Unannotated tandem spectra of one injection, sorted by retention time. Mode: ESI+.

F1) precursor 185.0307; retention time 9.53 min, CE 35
(102.903,0.27)
(119.988,0.11)
(120.988,0.21)
(121.102,0.03)
(137.998,0.20)
(138.999,0.41)
(144.005,0.05)
(157.005,0.07)
(161.014,0.07)
(161.940,0.30)
(162.016,0.10)
(167.082,0.04)
(179.951,1.00)

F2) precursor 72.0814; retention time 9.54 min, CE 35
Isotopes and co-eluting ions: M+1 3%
(55.055,0.14)
(57.058,0.05)
(72.081,1.00)

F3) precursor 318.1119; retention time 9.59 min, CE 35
(128.056,0.09)
(201.006,0.09)
(219.017,0.10)
(230.033,0.14)
(248.044,0.53)
(254.033,0.31)
(270.065,0.25)
(272.044,0.16)
(272.080,0.16)
(288.076,0.12)
(290.090,0.82)
(295.096,0.86)
(313.107,1.00)
(318.112,0.26)

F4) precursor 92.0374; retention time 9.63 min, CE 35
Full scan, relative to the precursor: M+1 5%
(52.019,1.00)
(64.950,0.08)
(65.027,0.20)
(66.022,0.08)
(67.070,0.07)
(69.978,0.06)
(72.981,0.06)
(73.033,0.07)

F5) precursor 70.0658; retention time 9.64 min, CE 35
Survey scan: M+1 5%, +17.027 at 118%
(68.050,0.02)
(70.066,1.00)

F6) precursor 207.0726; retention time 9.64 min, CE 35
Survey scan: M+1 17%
(69.914,0.17)
(70.043,0.17)
(70.064,0.19)
(74.060,0.16)
(114.943,0.15)
(118.035,0.16)
(120.015,0.17)
(143.030,1.00)
(161.041,0.22)
(183.964,0.22)

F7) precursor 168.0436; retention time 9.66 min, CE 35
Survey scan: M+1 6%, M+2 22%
(84.012,0.09)
(102.022,0.82)
(104.002,0.04)
(118.035,0.04)
(120.033,0.66)
(122.012,0.33)
(123.011,0.06)
(125.038,0.05)
(140.022,0.14)
(143.049,0.10)
(145.028,1.00)
(163.020,0.06)
(163.038,0.33)
(168.044,0.17)

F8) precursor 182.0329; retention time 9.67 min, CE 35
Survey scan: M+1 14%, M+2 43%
(58.954,0.06)
(99.971,0.03)
(99.980,0.05)
(117.991,0.56)
(123.044,0.02)
(136.001,1.00)
(136.076,0.07)
(141.006,0.12)
(154.010,0.02)
(159.017,0.22)
(165.055,0.03)
(168.078,0.03)
(177.026,0.02)
(182.033,0.03)

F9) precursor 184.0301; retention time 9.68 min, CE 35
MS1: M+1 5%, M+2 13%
(60.951,0.07)
(101.978,0.04)
(109.077,0.01)
(117.051,0.01)
(119.988,0.52)
(135.062,0.01)
(137.002,0.01)
(137.998,1.00)
(143.004,0.14)
(156.008,0.01)
(161.014,0.25)
(161.041,0.02)
(184.030,0.04)

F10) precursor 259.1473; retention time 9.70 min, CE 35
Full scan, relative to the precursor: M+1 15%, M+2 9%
(70.066,0.21)
(156.975,0.24)
(174.985,0.49)
(179.990,0.34)
(194.990,0.64)
(198.001,0.46)
(200.115,0.27)
(213.001,0.90)
(216.194,1.00)
(231.175,0.21)
(235.976,0.40)
(236.017,0.65)
(253.988,0.24)
(254.027,0.88)

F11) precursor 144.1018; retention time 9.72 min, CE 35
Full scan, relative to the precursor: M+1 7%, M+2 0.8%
(58.066,0.01)
(144.102,1.00)

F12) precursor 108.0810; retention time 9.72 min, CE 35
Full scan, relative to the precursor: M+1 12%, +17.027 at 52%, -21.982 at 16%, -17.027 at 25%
(59.750,0.02)
(63.356,0.01)
(63.496,0.01)
(64.168,0.01)
(66.483,0.01)
(70.130,0.01)
(73.183,0.01)
(73.213,0.01)
(73.222,0.01)
(75.333,0.01)
(77.249,0.01)
(94.161,0.01)
(108.081,1.00)

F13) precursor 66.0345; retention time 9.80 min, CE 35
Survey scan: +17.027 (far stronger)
(53.511,0.03)
(64.432,0.04)
(66.035,1.00)

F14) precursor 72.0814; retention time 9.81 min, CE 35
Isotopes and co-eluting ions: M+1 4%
(53.039,0.01)
(55.055,0.15)
(57.058,0.04)
(72.081,1.00)

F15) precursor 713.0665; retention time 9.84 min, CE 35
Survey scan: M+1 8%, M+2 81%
(71.038,0.24)
(73.035,0.09)
(88.064,0.54)
(90.061,0.15)
(177.043,0.87)
(179.040,0.96)
(181.038,0.21)
(283.050,0.37)
(285.047,0.98)
(287.044,0.59)
(336.053,0.22)
(338.050,1.00)
(340.047,0.76)
(342.045,0.13)

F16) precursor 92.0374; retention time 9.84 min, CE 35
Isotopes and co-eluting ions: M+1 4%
(52.019,1.00)
(61.970,0.07)
(65.027,0.15)
(69.026,0.08)
(79.894,0.10)
(80.921,0.09)
(92.037,0.18)

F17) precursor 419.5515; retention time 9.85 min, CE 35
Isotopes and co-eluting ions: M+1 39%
(51.935,0.46)
(119.044,0.56)
(123.156,0.63)
(135.017,0.73)
(147.144,0.51)
(173.186,0.56)
(183.906,0.54)
(204.161,0.64)
(210.794,0.57)
(251.047,1.00)
(358.115,0.64)
(404.140,0.58)

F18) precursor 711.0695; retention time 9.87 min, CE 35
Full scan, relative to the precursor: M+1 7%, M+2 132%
(71.038,0.20)
(88.064,0.49)
(90.061,0.09)
(177.044,1.00)
(179.041,0.71)
(181.038,0.07)
(230.047,0.06)
(232.044,0.07)
(283.050,0.56)
(285.047,0.81)
(287.044,0.21)
(336.053,0.38)
(338.050,0.91)
(340.047,0.40)

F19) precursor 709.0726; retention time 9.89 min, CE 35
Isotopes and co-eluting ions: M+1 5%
(71.038,0.15)
(88.064,0.45)
(90.061,0.05)
(105.091,0.04)
(177.043,1.00)
(179.041,0.28)
(230.046,0.07)
(283.050,0.72)
(285.047,0.47)
(336.053,0.67)
(338.050,0.56)
(546.275,0.03)
(591.625,0.03)
(650.553,0.03)

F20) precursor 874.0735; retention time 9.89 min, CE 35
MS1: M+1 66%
(79.939,0.31)
(159.061,0.33)
(177.044,0.56)
(179.041,0.64)
(245.887,0.35)
(274.914,0.36)
(285.046,0.40)
(338.050,0.51)
(340.046,1.00)
(342.044,0.45)
(410.729,0.31)
(678.786,0.33)
(714.928,0.39)
(714.990,0.37)

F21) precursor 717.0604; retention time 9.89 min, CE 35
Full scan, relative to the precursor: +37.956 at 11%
(71.038,0.14)
(73.035,0.10)
(88.064,0.47)
(90.061,0.35)
(177.044,0.37)
(179.040,1.00)
(181.038,0.65)
(285.047,0.47)
(287.044,0.90)
(289.041,0.41)
(338.050,0.39)
(340.047,0.79)
(342.044,0.70)
(344.041,0.19)

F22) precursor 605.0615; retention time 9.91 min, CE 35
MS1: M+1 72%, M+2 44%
(71.038,0.21)
(73.101,0.18)
(88.064,0.55)
(171.840,0.16)
(174.936,0.16)
(177.044,1.00)
(179.041,0.62)
(283.050,0.32)
(285.047,0.39)
(287.044,0.33)
(336.054,0.36)
(338.050,0.83)
(340.048,0.25)
(587.782,0.18)

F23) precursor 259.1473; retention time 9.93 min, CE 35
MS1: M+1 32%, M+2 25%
(72.913,0.21)
(73.105,0.21)
(127.141,0.28)
(156.974,0.29)
(174.986,0.28)
(179.991,0.35)
(194.991,0.99)
(198.001,0.45)
(200.116,0.42)
(213.001,0.98)
(217.159,0.34)
(231.011,0.22)
(236.017,1.00)
(254.028,0.77)

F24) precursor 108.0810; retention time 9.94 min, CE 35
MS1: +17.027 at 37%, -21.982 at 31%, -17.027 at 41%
(65.045,0.02)
(99.993,0.01)
(108.081,1.00)

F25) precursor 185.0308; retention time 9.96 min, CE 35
(57.929,0.06)
(64.884,0.06)
(102.903,0.09)
(119.988,0.34)
(120.988,0.59)
(137.998,0.48)
(138.999,1.00)
(161.014,0.12)
(162.015,0.28)
(167.081,0.06)
(179.951,0.19)

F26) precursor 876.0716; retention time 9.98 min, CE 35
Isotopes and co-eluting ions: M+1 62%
(142.005,0.15)
(155.855,0.17)
(158.157,0.17)
(177.044,0.18)
(179.041,0.40)
(205.262,0.18)
(214.807,1.00)
(214.820,0.72)
(285.046,0.27)
(287.044,0.43)
(338.049,0.23)
(340.047,0.47)
(356.157,0.16)
(391.052,0.19)

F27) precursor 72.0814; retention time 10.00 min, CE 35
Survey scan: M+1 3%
(55.055,0.10)
(56.050,0.01)
(57.058,0.04)
(72.081,1.00)

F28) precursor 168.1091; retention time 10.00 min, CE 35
(84.012,0.10)
(88.058,0.08)
(102.022,0.75)
(120.033,0.69)
(121.101,0.07)
(122.012,0.37)
(123.011,0.07)
(124.006,0.07)
(140.022,0.18)
(143.048,0.07)
(145.028,1.00)
(151.083,0.09)
(163.020,0.07)
(163.038,0.46)

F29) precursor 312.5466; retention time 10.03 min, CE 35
(50.075,0.31)
(91.055,1.00)
(112.983,0.29)
(137.073,0.38)
(149.023,0.50)
(169.012,0.48)
(226.849,0.46)
(237.845,0.35)
(306.045,0.30)
(308.057,0.45)
(311.002,0.32)

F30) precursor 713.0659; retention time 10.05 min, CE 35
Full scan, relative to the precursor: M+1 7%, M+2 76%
(71.038,0.23)
(88.064,0.48)
(90.061,0.18)
(177.044,0.95)
(179.041,1.00)
(181.038,0.25)
(232.045,0.11)
(283.050,0.41)
(285.047,0.98)
(287.044,0.48)
(336.053,0.31)
(338.050,0.96)
(340.047,0.73)
(342.045,0.15)

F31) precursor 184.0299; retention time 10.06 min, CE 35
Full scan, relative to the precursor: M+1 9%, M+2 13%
(60.951,0.05)
(101.978,0.04)
(119.988,0.54)
(137.998,1.00)
(143.004,0.15)
(161.014,0.24)
(161.041,0.01)
(184.030,0.05)

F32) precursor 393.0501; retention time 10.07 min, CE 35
(55.008,0.40)
(58.990,0.36)
(80.035,0.39)
(128.168,0.35)
(158.035,0.40)
(179.041,0.59)
(180.028,0.38)
(301.999,1.00)

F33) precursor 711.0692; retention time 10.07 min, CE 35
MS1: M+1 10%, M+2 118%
(71.038,0.20)
(88.064,0.42)
(90.061,0.10)
(177.043,1.00)
(179.040,0.73)
(181.037,0.07)
(230.046,0.07)
(283.050,0.59)
(285.047,0.81)
(287.043,0.18)
(336.053,0.45)
(338.050,1.00)
(340.047,0.33)
(391.052,0.09)

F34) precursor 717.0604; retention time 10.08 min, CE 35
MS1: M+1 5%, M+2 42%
(71.038,0.17)
(73.035,0.11)
(88.064,0.36)
(90.061,0.31)
(177.044,0.40)
(179.041,1.00)
(181.038,0.59)
(285.047,0.51)
(287.044,0.71)
(289.041,0.38)
(338.050,0.32)
(340.047,0.71)
(342.044,0.60)
(344.041,0.13)

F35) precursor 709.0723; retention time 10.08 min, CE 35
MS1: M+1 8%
(71.038,0.15)
(88.064,0.39)
(105.091,0.04)
(177.043,1.00)
(179.040,0.33)
(216.062,0.12)
(230.047,0.07)
(232.044,0.04)
(283.050,0.72)
(285.047,0.42)
(336.053,0.66)
(336.076,0.03)
(338.050,0.57)
(389.053,0.03)

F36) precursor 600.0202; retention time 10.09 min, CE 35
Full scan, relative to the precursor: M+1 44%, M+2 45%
(55.994,0.80)
(57.932,1.00)
(89.001,0.76)
(164.097,0.88)
(208.055,1.00)
(226.894,0.90)
(235.780,0.85)
(294.908,0.86)
(393.800,0.89)

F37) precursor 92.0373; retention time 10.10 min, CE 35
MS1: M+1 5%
(52.019,1.00)
(64.935,0.07)
(65.027,0.14)
(92.037,0.13)

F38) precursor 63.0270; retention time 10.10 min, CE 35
(59.967,0.02)
(61.011,0.27)
(63.027,1.00)

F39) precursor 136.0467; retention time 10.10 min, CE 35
(55.019,0.03)
(56.022,0.03)
(61.011,0.02)
(63.027,0.84)
(64.026,0.17)
(64.030,0.53)
(65.023,0.02)
(73.029,0.94)
(74.032,1.00)
(80.007,0.01)
(91.040,0.02)
(91.055,0.02)
(92.043,0.02)
(121.089,0.01)

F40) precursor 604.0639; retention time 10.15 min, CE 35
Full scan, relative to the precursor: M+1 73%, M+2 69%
(70.062,0.58)
(96.869,0.57)
(149.823,0.59)
(177.044,0.74)
(208.020,0.56)
(272.069,0.61)
(324.977,0.77)
(338.051,0.90)
(380.003,1.00)

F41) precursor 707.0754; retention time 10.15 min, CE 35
(57.950,0.03)
(71.038,0.14)
(88.064,0.30)
(105.091,0.03)
(124.040,0.03)
(177.044,0.90)
(194.070,0.03)
(226.882,0.03)
(230.047,0.06)
(283.050,0.88)
(308.959,0.03)
(336.053,1.00)
(389.055,0.05)
(390.806,0.03)

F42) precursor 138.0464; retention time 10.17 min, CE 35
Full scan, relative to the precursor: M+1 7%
(56.022,0.02)
(56.050,0.06)
(58.066,0.02)
(63.027,0.05)
(64.030,0.04)
(65.023,0.51)
(66.026,0.33)
(73.029,0.38)
(74.032,0.55)
(76.037,0.03)
(91.039,0.02)
(92.043,0.04)
(110.060,0.02)
(138.047,1.00)

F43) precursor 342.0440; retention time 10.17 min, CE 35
(81.939,0.08)
(115.046,0.09)
(127.949,0.09)
(143.965,0.10)
(166.995,0.10)
(174.221,0.09)
(179.041,0.19)
(181.038,0.11)
(200.101,0.09)
(214.816,0.19)
(214.828,1.00)
(297.811,0.10)
(322.185,0.11)

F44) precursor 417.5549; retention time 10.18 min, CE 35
(50.075,0.56)
(64.934,0.54)
(65.072,0.56)
(104.124,0.59)
(104.968,0.57)
(106.988,0.54)
(110.855,0.60)
(177.043,0.90)
(190.130,0.51)
(306.147,0.65)
(338.049,1.00)

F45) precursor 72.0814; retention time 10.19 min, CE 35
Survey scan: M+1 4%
(55.055,0.11)
(57.058,0.04)
(72.081,1.00)

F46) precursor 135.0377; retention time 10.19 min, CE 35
(55.019,0.02)
(61.012,0.02)
(63.027,0.77)
(73.029,1.00)

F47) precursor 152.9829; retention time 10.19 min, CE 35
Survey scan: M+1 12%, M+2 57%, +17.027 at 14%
(83.049,1.00)

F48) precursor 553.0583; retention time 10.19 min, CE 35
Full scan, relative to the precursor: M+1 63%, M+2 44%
(82.103,0.33)
(88.999,0.38)
(108.090,0.35)
(110.113,0.33)
(126.964,0.36)
(170.054,0.37)
(177.043,0.69)
(179.040,1.00)
(197.225,0.40)
(285.047,0.49)
(287.044,0.45)
(338.050,0.77)
(340.046,0.68)
(457.118,0.35)

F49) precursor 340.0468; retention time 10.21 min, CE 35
(62.039,0.10)
(86.002,0.09)
(88.064,0.24)
(90.061,0.20)
(100.113,0.12)
(120.902,0.09)
(177.043,0.34)
(179.040,1.00)
(181.038,0.29)
(219.976,0.36)
(236.874,0.10)
(244.135,0.24)
(260.125,0.10)
(322.111,0.15)

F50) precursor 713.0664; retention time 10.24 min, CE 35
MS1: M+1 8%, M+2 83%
(71.038,0.14)
(88.064,0.41)
(90.061,0.17)
(177.043,0.94)
(179.041,1.00)
(181.038,0.23)
(283.050,0.42)
(285.047,0.96)
(287.044,0.46)
(336.053,0.30)
(338.050,0.91)
(340.047,0.75)
(342.044,0.19)
(393.051,0.11)

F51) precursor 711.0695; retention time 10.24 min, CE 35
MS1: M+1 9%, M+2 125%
(71.038,0.14)
(88.064,0.37)
(90.061,0.08)
(177.044,1.00)
(179.041,0.69)
(181.038,0.10)
(220.188,0.08)
(283.050,0.42)
(285.047,0.75)
(287.044,0.17)
(336.053,0.34)
(338.050,0.88)
(340.047,0.24)
(391.053,0.08)

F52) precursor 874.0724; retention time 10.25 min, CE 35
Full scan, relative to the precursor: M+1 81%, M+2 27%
(88.064,0.27)
(177.043,0.71)
(179.040,0.68)
(283.050,0.30)
(285.047,0.80)
(287.044,0.53)
(336.053,0.31)
(338.050,1.00)
(340.047,0.94)
(342.044,0.28)
(391.053,0.24)
(393.051,0.48)
(446.052,0.23)
(554.057,0.23)

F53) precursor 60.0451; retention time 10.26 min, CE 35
(60.045,0.82)
(60.058,0.32)
(60.065,1.00)

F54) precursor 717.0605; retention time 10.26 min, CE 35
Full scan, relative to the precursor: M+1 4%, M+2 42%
(71.038,0.12)
(88.064,0.32)
(90.061,0.26)
(177.044,0.37)
(179.040,1.00)
(181.038,0.59)
(183.035,0.09)
(285.047,0.46)
(287.044,0.84)
(289.041,0.36)
(338.050,0.32)
(340.047,0.80)
(342.044,0.68)
(344.041,0.16)

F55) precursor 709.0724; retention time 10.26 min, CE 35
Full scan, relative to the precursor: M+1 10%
(71.038,0.11)
(88.064,0.29)
(90.061,0.03)
(105.091,0.04)
(177.043,1.00)
(179.040,0.29)
(230.047,0.06)
(232.043,0.03)
(283.050,0.60)
(285.047,0.40)
(336.053,0.59)
(338.050,0.47)
(389.055,0.03)
(391.053,0.05)

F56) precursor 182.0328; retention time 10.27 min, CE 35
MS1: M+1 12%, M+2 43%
(58.954,0.07)
(99.980,0.07)
(117.991,0.65)
(119.049,0.03)
(122.060,0.03)
(123.044,0.04)
(123.068,0.03)
(136.001,1.00)
(136.076,0.13)
(141.006,0.12)
(159.017,0.21)
(164.071,0.03)
(165.055,0.06)
(182.033,0.02)

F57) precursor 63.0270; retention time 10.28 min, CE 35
(59.967,0.02)
(61.011,0.27)
(63.027,1.00)

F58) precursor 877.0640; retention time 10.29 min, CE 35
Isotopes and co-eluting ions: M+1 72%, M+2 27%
(177.044,0.29)
(179.041,1.00)
(191.956,0.26)
(221.958,0.66)
(285.047,0.65)
(287.043,0.39)
(338.052,0.54)
(340.048,0.83)
(342.044,0.61)
(393.051,0.30)
(448.049,0.33)
(452.047,0.27)
(456.007,0.26)
(680.855,0.27)

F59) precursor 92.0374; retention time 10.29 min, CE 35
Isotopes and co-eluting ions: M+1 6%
(52.019,1.00)
(65.027,0.25)
(66.022,0.09)
(85.056,0.06)
(92.037,0.12)

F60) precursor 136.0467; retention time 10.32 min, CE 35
(55.019,0.02)
(55.893,0.02)
(56.022,0.03)
(58.022,0.02)
(63.027,0.80)
(64.026,0.17)
(64.030,0.49)
(65.023,0.03)
(66.991,0.01)
(73.029,0.88)
(74.032,1.00)
(91.039,0.02)
(92.043,0.02)
(122.903,0.01)

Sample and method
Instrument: Q Exactive
Run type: pooled QC
Method: HILIC positive mode DDA
Run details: material: Marine particulate matter; chromatography: HILIC; SeQuant ZIC- pHILIC (150 x 2.1mm,5um)
Project: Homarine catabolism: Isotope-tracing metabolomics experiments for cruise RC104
